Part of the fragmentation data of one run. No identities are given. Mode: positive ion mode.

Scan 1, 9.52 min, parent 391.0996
143.123, 7
187.010, 100
188.013, 11
189.001, 11
199.177, 13
241.922, 7
321.177, 7
360.009, 10
389.145, 11
391.097, 41

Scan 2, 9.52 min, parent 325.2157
107.083, 6
213.124, 6
233.147, 6
253.143, 6
267.092, 6
267.209, 7
285.288, 6
310.313, 9
323.199, 6
325.212, 100

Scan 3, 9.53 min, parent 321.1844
161.140, 12
170.101, 13
184.128, 13
225.155, 14
243.206, 11
247.175, 12
253.146, 12
274.224, 11
285.082, 12
321.181, 100

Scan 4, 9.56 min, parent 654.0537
124.081, 21
301.843, 24
312.322, 42
313.207, 21
355.732, 25
365.137, 100
366.138, 74
610.358, 27
625.028, 32
636.003, 21

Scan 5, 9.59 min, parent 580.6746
177.109, 20
199.122, 12
222.799, 12
276.160, 12
551.316, 18
551.652, 20
557.002, 12
578.661, 14
578.998, 18
580.670, 100

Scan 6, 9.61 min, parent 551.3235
168.108, 12
233.071, 12
248.105, 12
311.199, 27
508.292, 13
521.966, 13
522.297, 17
532.778, 13
549.304, 21
551.318, 100

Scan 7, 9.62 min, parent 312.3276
128.988, 9
161.132, 7
209.070, 7
281.180, 8
283.169, 7
294.307, 7
295.166, 7
301.159, 7
302.099, 8
312.326, 100

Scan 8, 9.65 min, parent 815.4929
166.086, 10
184.074, 10
472.789, 9
758.974, 14
771.452, 13
771.971, 12
772.464, 11
772.955, 26
779.398, 12
815.488, 100

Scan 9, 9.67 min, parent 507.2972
104.107, 13
166.086, 10
177.114, 13
184.074, 53
209.115, 11
210.128, 9
221.136, 12
481.268, 11
505.284, 16
507.297, 100

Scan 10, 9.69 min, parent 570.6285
174.074, 18
243.152, 24
317.862, 20
405.910, 19
529.309, 22
546.602, 20
551.317, 36
551.649, 20
568.625, 24
570.621, 100

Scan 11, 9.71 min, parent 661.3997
133.087, 11
221.143, 8
309.186, 8
341.208, 9
365.134, 57
366.136, 21
624.313, 9
658.673, 11
658.884, 8
661.395, 100

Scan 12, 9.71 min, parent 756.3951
95.052, 16
184.075, 15
365.133, 72
366.138, 19
683.437, 17
716.937, 14
727.437, 19
735.878, 15
736.358, 14
756.387, 100

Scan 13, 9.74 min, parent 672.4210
144.075, 29
210.118, 24
341.204, 23
342.212, 26
365.135, 100
408.211, 20
639.873, 27
640.382, 21
669.344, 21
672.411, 45

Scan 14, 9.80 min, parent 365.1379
258.904, 4
289.253, 4
305.162, 5
305.245, 5
322.972, 20
323.982, 6
325.213, 9
327.229, 19
327.954, 5
365.134, 100

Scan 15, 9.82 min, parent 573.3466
199.137, 5
254.135, 4
361.200, 4
426.514, 4
570.325, 6
570.630, 4
570.837, 5
570.961, 9
571.652, 4
573.340, 100

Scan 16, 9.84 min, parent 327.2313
141.997, 6
145.097, 5
198.977, 6
251.080, 5
285.280, 5
293.155, 6
307.198, 9
324.984, 7
325.211, 32
327.229, 100

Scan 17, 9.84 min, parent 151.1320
117.070, 3
120.080, 15
134.096, 39
135.104, 100
136.108, 15
151.130, 27

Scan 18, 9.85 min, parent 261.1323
95.083, 15
123.077, 13
160.025, 15
172.115, 41
203.136, 14
206.102, 13
219.022, 13
226.070, 13
238.124, 17
261.131, 100

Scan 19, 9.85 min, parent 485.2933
243.146, 12
298.237, 16
309.193, 11
383.151, 16
418.765, 11
424.181, 18
432.668, 16
450.208, 12
483.284, 16
485.291, 100

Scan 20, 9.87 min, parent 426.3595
135.008, 7
149.132, 11
214.883, 7
253.096, 7
258.034, 8
285.216, 7
337.205, 7
366.160, 8
401.162, 10
426.357, 100

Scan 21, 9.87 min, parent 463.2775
173.075, 15
177.115, 15
232.088, 13
259.086, 13
389.912, 13
401.160, 15
442.137, 12
451.095, 13
460.776, 14
463.276, 100

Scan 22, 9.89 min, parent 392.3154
157.898, 12
184.068, 12
320.671, 12
328.989, 11
329.086, 13
333.720, 13
349.001, 11
355.076, 11
390.297, 29
392.311, 100

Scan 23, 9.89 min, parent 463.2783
197.092, 10
286.222, 8
291.135, 8
343.232, 9
401.236, 9
435.703, 8
443.238, 9
460.109, 8
461.245, 8
463.275, 100

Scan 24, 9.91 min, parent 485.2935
123.126, 7
124.082, 6
164.063, 7
284.269, 6
341.305, 13
395.223, 6
402.876, 7
423.219, 6
467.309, 8
485.289, 100

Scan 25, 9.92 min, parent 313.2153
91.067, 56
119.085, 81
141.124, 52
149.130, 80
155.144, 52
165.127, 63
186.085, 58
271.261, 54
282.247, 69
299.256, 100

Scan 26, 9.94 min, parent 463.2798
135.004, 6
156.080, 6
207.104, 8
215.075, 8
224.946, 6
369.228, 8
419.319, 6
432.771, 6
460.761, 9
463.275, 100

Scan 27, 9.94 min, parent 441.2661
134.999, 5
146.083, 5
186.091, 5
204.093, 5
312.210, 5
332.257, 5
359.390, 5
385.191, 5
422.732, 5
441.262, 100

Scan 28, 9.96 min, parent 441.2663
142.059, 7
242.033, 8
252.150, 7
266.165, 7
267.085, 7
279.132, 7
328.852, 7
380.817, 10
438.733, 8
441.264, 100

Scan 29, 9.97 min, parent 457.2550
139.138, 9
164.104, 18
221.172, 21
222.175, 13
236.161, 8
285.136, 30
286.133, 12
287.129, 14
437.317, 13
457.250, 100

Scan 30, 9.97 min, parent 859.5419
146.047, 11
270.966, 10
441.284, 9
755.364, 10
766.707, 10
781.552, 10
817.230, 10
822.507, 10
823.012, 15
859.535, 100

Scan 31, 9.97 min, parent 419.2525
145.001, 8
243.146, 9
273.044, 7
280.127, 9
286.121, 9
353.271, 9
359.229, 8
370.764, 8
417.251, 8
419.251, 100

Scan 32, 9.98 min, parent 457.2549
150.091, 12
164.102, 6
178.125, 15
192.137, 9
221.176, 19
236.161, 13
260.076, 7
285.138, 39
385.777, 6
457.252, 100

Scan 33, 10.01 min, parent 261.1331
101.950, 12
121.065, 11
172.117, 13
189.084, 11
207.135, 13
217.196, 12
220.219, 13
222.187, 30
249.185, 14
261.131, 100

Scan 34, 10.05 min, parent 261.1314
119.085, 16
123.117, 15
123.944, 13
160.081, 16
188.102, 14
207.044, 12
214.926, 13
222.175, 12
254.167, 17
261.130, 100

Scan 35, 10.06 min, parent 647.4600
327.229, 100
328.232, 38
341.204, 24
343.203, 39
344.208, 20
345.205, 16
345.241, 14
346.264, 15
644.013, 29
645.016, 18

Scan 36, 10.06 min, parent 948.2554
158.970, 4
325.209, 15
326.219, 5
327.228, 100
328.233, 29
329.230, 6
504.365, 4
576.890, 4
644.011, 12
686.719, 4

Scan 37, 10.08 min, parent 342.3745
105.030, 4
133.105, 3
156.171, 4
174.183, 6
212.235, 5
230.250, 5
314.077, 4
318.743, 4
324.360, 5
342.372, 100

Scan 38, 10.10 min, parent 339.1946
150.128, 8
202.898, 9
212.235, 11
224.913, 7
283.163, 8
305.993, 8
309.733, 8
337.108, 12
337.234, 7
339.191, 100

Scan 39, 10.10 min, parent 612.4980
106.076, 10
188.103, 10
308.255, 10
325.210, 22
327.228, 100
328.233, 23
585.667, 10
609.293, 13
609.355, 11
609.809, 11

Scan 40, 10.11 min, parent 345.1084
156.138, 9
158.010, 4
163.076, 6
262.896, 4
327.266, 4
342.370, 6
343.221, 19
343.273, 4
343.370, 13
345.107, 100

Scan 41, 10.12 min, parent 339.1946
107.083, 17
208.099, 17
210.925, 14
230.245, 15
267.212, 15
271.035, 14
322.252, 15
337.108, 15
337.159, 14
339.192, 100

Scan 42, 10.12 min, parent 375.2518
109.105, 12
133.105, 15
151.144, 13
261.932, 12
291.189, 13
298.200, 15
302.037, 14
321.259, 12
325.052, 13
375.251, 100

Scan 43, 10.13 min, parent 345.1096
100.074, 1
156.137, 11
157.142, 1
184.072, 1
198.968, 1
211.107, 1
303.151, 1
343.223, 4
343.372, 2
345.106, 100

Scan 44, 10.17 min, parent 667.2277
156.137, 13
343.224, 4
345.106, 100
346.108, 18
347.105, 10

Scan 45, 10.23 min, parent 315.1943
124.999, 34
173.052, 32
197.129, 31
228.975, 31
256.173, 32
281.127, 32
291.689, 31
296.213, 34
313.212, 82
315.190, 100

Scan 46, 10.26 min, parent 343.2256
163.081, 16
183.076, 14
265.249, 18
287.084, 14
297.221, 14
323.199, 14
327.269, 14
341.208, 38
341.270, 14
343.222, 100

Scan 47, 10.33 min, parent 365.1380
121.063, 15
145.061, 18
257.845, 15
263.058, 18
309.218, 15
323.194, 25
325.216, 59
327.230, 100
328.233, 14
333.230, 16

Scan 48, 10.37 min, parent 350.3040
95.083, 11
246.097, 9
248.918, 10
286.151, 12
289.213, 11
296.302, 10
308.928, 9
320.240, 10
341.208, 11
350.302, 100

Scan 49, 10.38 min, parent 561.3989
142.969, 9
226.953, 11
266.192, 9
284.964, 11
328.232, 10
376.260, 12
404.092, 10
495.461, 9
541.648, 11
561.395, 100

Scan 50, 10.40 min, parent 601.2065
233.077, 29
270.321, 14
270.940, 15
271.310, 13
297.242, 14
327.232, 23
328.235, 14
484.155, 14
516.053, 14
601.203, 100

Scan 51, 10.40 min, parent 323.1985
149.953, 33
165.126, 30
173.130, 31
237.130, 33
270.236, 33
278.162, 31
281.120, 45
303.225, 47
321.320, 32
323.196, 100

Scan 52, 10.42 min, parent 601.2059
138.102, 13
171.138, 13
185.131, 13
195.060, 13
233.078, 24
234.081, 14
299.201, 15
325.210, 23
499.323, 19
601.203, 100

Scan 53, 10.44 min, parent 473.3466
149.062, 8
150.072, 10
191.997, 8
200.964, 9
223.962, 9
306.022, 13
383.163, 9
419.470, 9
470.752, 9
473.342, 100

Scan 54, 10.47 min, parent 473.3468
187.029, 26
243.013, 16
306.024, 22
308.019, 16
326.219, 16
327.225, 33
353.933, 15
397.085, 17
471.338, 15
473.343, 100

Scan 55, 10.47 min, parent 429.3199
156.946, 11
158.960, 8
187.113, 9
206.900, 8
372.221, 8
382.812, 8
389.226, 9
411.813, 9
427.143, 11
429.318, 100

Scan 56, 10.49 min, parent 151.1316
120.080, 13
134.096, 25
135.104, 100
136.108, 13
148.111, 4
151.131, 15

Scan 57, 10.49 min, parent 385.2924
129.992, 7
255.120, 8
283.257, 8
297.279, 7
327.228, 52
328.225, 10
345.238, 8
349.254, 7
383.352, 11
385.290, 100

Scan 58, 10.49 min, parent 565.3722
198.968, 13
230.831, 12
238.898, 12
288.983, 14
291.077, 16
365.068, 14
406.431, 13
479.882, 12
545.662, 13
565.369, 100

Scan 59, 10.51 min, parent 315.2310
113.962, 13
167.036, 17
237.970, 14
273.162, 14
275.196, 15
301.142, 16
303.224, 13
308.228, 15
313.184, 14
315.228, 100

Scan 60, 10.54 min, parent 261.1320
115.933, 11
121.065, 11
133.025, 12
133.096, 11
144.056, 12
156.894, 12
201.972, 11
248.129, 11
254.231, 13
261.131, 100

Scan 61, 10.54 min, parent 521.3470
125.001, 12
127.032, 13
202.082, 15
261.929, 12
293.159, 12
453.160, 12
458.203, 12
467.460, 14
519.367, 13
521.345, 100

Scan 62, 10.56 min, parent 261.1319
111.118, 11
131.003, 9
149.130, 11
153.956, 14
175.962, 12
189.152, 13
196.110, 9
222.178, 10
226.099, 10
261.131, 100

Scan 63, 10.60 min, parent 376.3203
172.073, 6
254.126, 7
271.159, 9
289.167, 6
290.914, 6
309.205, 12
320.301, 7
345.045, 6
355.290, 6
376.320, 100

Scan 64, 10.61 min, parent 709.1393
116.055, 12
172.114, 100
184.074, 23
299.986, 20
320.010, 13
386.031, 91
387.038, 31
388.028, 40
390.292, 14
709.142, 24

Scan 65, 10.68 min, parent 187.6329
117.956, 45
118.944, 47
133.073, 45
134.097, 100
145.080, 71
147.927, 46
148.111, 45
149.122, 93
163.911, 67
163.936, 59

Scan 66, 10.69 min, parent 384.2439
308.226, 23
322.271, 38
324.236, 22
326.236, 36
327.236, 29
338.239, 29
344.249, 25
362.266, 37
374.259, 37
384.242, 100

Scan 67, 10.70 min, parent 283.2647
147.110, 6
163.117, 6
175.113, 6
181.100, 6
201.094, 5
209.145, 5
238.124, 6
242.254, 5
281.224, 6
283.263, 100

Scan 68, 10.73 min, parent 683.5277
326.238, 17
338.237, 96
339.240, 30
356.247, 100
358.254, 12
384.240, 33
385.242, 14
386.241, 18
637.518, 23
683.522, 72

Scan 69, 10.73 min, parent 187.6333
97.992, 98
110.975, 41
113.042, 42
118.013, 46
148.118, 54
149.119, 100
157.116, 65
180.853, 47
181.944, 57
183.844, 50

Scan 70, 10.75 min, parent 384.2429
308.223, 57
322.271, 23
323.274, 33
326.233, 75
332.259, 25
338.235, 31
344.243, 37
362.263, 45
363.256, 24
384.241, 100

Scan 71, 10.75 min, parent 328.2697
98.000, 67
155.141, 57
168.090, 56
171.034, 57
201.014, 55
219.204, 52
279.950, 56
286.310, 100
303.218, 59
326.303, 84

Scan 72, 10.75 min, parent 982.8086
323.278, 16
338.233, 25
356.248, 21
384.242, 74
385.241, 16
402.247, 31
619.510, 15
638.526, 19
683.524, 100
684.524, 59

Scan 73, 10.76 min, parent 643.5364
141.000, 26
322.271, 53
341.207, 27
342.217, 21
342.245, 21
343.223, 100
344.226, 30
345.236, 61
346.243, 21
623.524, 48

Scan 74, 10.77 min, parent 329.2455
112.121, 9
201.161, 9
210.081, 9
262.919, 10
286.311, 13
311.282, 12
320.284, 9
327.229, 100
327.327, 11
329.245, 31

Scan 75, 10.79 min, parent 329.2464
119.087, 7
188.146, 9
201.170, 8
234.044, 8
256.081, 7
258.152, 8
287.309, 8
320.286, 8
327.229, 100
329.243, 63

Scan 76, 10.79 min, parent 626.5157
322.271, 52
323.276, 30
324.276, 14
325.214, 17
325.274, 6
327.230, 100
328.234, 20
329.243, 39
330.247, 13
623.030, 16

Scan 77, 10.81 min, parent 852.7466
172.112, 14
322.270, 100
323.273, 31
406.837, 15
546.829, 17
552.396, 11
553.459, 82
554.459, 44
555.473, 14
660.839, 12

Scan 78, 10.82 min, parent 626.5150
289.936, 10
322.271, 93
323.273, 28
325.215, 26
327.228, 80
328.231, 24
329.244, 100
330.248, 26
623.030, 53
624.042, 20

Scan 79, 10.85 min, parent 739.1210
116.053, 17
172.114, 100
173.120, 23
401.022, 33
402.025, 11
403.020, 38
404.028, 9
419.032, 10
441.298, 9
739.120, 67

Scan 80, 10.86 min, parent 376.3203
155.092, 3
186.955, 3
204.088, 3
205.092, 3
209.960, 4
307.677, 3
331.220, 3
356.991, 3
373.986, 4
376.317, 100

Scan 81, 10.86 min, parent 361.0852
158.962, 13
172.115, 100
173.110, 15
279.288, 13
293.214, 15
318.999, 13
322.177, 13
338.998, 24
339.031, 14
361.084, 33

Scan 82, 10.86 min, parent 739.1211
116.052, 36
118.047, 9
172.116, 100
173.120, 11
401.023, 59
402.025, 17
403.021, 27
404.020, 10
419.033, 14
739.116, 90

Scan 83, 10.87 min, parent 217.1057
119.960, 7
146.999, 12
148.902, 11
157.051, 10
157.103, 11
173.972, 7
177.020, 12
186.066, 13
205.098, 10
217.105, 100

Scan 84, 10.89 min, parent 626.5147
311.950, 17
322.270, 63
323.269, 21
325.211, 46
327.227, 70
328.232, 45
329.243, 41
541.013, 19
623.032, 100
624.027, 26

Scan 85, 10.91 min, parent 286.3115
128.048, 9
131.084, 18
133.098, 15
201.168, 9
202.139, 8
213.177, 9
243.205, 14
270.223, 10
284.209, 11
286.309, 100

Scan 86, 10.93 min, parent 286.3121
121.105, 13
155.094, 9
177.163, 13
187.143, 9
218.160, 9
245.190, 9
268.303, 9
269.223, 17
270.223, 9
286.309, 100

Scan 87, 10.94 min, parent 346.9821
136.023, 22
137.023, 14
179.993, 100
198.003, 13
262.087, 13
294.834, 14
303.984, 13
313.908, 13
345.239, 15
346.983, 35

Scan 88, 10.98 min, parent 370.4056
105.074, 7
184.209, 11
230.244, 10
327.227, 18
328.230, 14
329.243, 16
331.255, 7
339.013, 8
349.007, 8
370.403, 100

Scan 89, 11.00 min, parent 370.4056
202.217, 7
230.245, 14
267.202, 6
269.220, 7
327.230, 29
329.245, 17
330.252, 7
338.998, 7
368.418, 6
370.404, 100

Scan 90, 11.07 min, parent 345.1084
144.096, 7
156.137, 27
162.127, 6
184.076, 10
221.965, 7
281.170, 6
286.303, 6
300.248, 6
343.223, 15
345.106, 100

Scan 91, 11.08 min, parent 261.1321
130.046, 12
135.011, 11
172.112, 8
189.168, 12
199.963, 15
222.176, 8
228.124, 14
232.109, 10
259.275, 9
261.131, 100

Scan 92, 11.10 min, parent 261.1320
97.991, 10
119.960, 10
146.958, 11
147.115, 12
156.075, 15
203.134, 10
222.196, 13
233.226, 13
241.000, 9
261.131, 100

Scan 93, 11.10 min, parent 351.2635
144.962, 16
184.074, 21
185.077, 15
264.965, 15
301.964, 15
309.220, 27
321.199, 14
328.733, 14
349.178, 16
351.260, 100

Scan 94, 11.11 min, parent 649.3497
100.080, 4
156.138, 23
327.230, 26
328.236, 6
329.245, 7
345.107, 100
346.109, 15
347.103, 13
348.097, 5
349.094, 4

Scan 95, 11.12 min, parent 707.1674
156.138, 70
184.072, 33
184.109, 10
185.086, 12
367.235, 10
403.055, 20
405.053, 14
563.533, 13
705.584, 14
707.157, 100

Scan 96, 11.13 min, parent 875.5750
156.136, 20
254.072, 11
343.229, 17
345.105, 100
346.111, 15
347.092, 12
474.096, 12
526.302, 12
553.256, 11
553.451, 16

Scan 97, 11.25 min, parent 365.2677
294.018, 10
303.149, 13
303.183, 19
309.214, 11
323.221, 17
325.209, 27
326.211, 14
327.228, 12
328.203, 12
365.263, 100

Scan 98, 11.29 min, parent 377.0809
105.070, 4
156.141, 8
172.115, 7
209.116, 4
212.146, 4
245.118, 4
309.040, 5
374.301, 9
375.310, 11
377.078, 100

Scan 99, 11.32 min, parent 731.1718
184.074, 18
362.912, 6
374.302, 10
375.310, 10
377.076, 100
378.085, 27
379.076, 12
417.270, 25
418.286, 8
589.551, 13

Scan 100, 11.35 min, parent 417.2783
149.033, 14
184.082, 15
326.320, 12
347.196, 12
354.349, 12
357.228, 12
375.149, 14
377.206, 13
415.298, 12
417.275, 100

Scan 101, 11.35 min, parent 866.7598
316.228, 7
336.286, 100
337.288, 14
418.028, 7
430.906, 7
437.196, 7
553.460, 56
554.460, 13
555.470, 8
774.768, 7

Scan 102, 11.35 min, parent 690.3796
184.074, 19
185.074, 9
210.122, 7
308.033, 7
377.077, 100
377.247, 8
378.078, 18
378.332, 10
379.072, 8
474.114, 7

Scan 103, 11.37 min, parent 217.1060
95.085, 9
101.962, 9
140.045, 13
158.962, 9
160.091, 9
170.109, 9
186.240, 9
191.103, 11
204.144, 10
217.104, 100

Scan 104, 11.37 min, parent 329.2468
109.101, 11
155.099, 11
199.109, 13
243.898, 10
286.310, 17
296.217, 11
300.165, 15
308.676, 10
327.226, 77
329.243, 100

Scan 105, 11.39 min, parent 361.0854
116.054, 20
158.962, 12
172.115, 100
173.118, 18
226.210, 12
255.250, 12
311.669, 12
323.197, 17
359.253, 14
361.084, 14

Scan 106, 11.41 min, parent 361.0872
116.052, 16
118.049, 5
172.115, 100
173.119, 10
361.084, 9

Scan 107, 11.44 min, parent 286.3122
97.063, 11
105.073, 10
158.108, 10
159.078, 9
205.936, 9
223.959, 9
239.181, 10
241.968, 14
269.229, 21
286.310, 100

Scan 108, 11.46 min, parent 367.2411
116.051, 4
118.047, 2
156.140, 5
172.114, 4
261.903, 2
329.249, 2
354.199, 2
365.133, 6
365.274, 2
367.239, 100

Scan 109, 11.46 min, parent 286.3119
145.101, 12
161.101, 15
161.133, 14
175.146, 13
200.160, 10
213.165, 13
215.179, 11
269.228, 18
271.228, 14
286.309, 100

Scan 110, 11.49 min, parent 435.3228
123.988, 14
173.141, 14
201.130, 14
226.105, 15
279.907, 16
281.194, 13
363.223, 14
367.237, 24
419.323, 19
435.318, 100

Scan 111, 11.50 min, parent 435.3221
187.159, 12
237.171, 12
282.278, 10
304.230, 10
305.179, 10
379.045, 11
389.704, 10
413.301, 10
418.313, 11
435.319, 100

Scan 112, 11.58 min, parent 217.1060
104.006, 10
133.000, 12
160.111, 12
167.034, 11
188.097, 9
190.117, 11
191.131, 13
193.117, 14
211.211, 7
217.104, 100

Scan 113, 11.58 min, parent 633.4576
185.090, 15
213.153, 16
319.674, 19
347.263, 17
358.229, 18
366.252, 16
382.956, 16
620.981, 16
631.484, 20
633.456, 100

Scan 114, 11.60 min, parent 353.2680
172.108, 8
184.074, 8
251.269, 9
265.153, 8
316.154, 8
328.231, 8
334.208, 8
335.296, 15
336.300, 12
353.266, 100

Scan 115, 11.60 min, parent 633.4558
137.095, 12
173.081, 13
291.016, 13
300.010, 12
328.246, 12
346.229, 12
353.264, 30
402.293, 13
463.334, 12
633.452, 100

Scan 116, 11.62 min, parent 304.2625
121.102, 11
161.095, 11
186.093, 13
231.164, 11
241.195, 11
259.086, 14
282.176, 10
288.692, 10
292.685, 11
304.262, 100

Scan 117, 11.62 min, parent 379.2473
110.977, 8
150.038, 9
172.111, 19
181.161, 7
187.146, 8
244.984, 8
325.206, 8
337.216, 12
377.309, 17
379.242, 100

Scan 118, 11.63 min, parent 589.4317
241.127, 12
304.259, 21
305.266, 13
309.215, 13
334.157, 12
396.748, 20
399.146, 12
481.837, 14
551.900, 12
589.426, 100

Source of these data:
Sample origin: Veillonella sp. 6127
MS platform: maXis
Material: biofilm extract
Title: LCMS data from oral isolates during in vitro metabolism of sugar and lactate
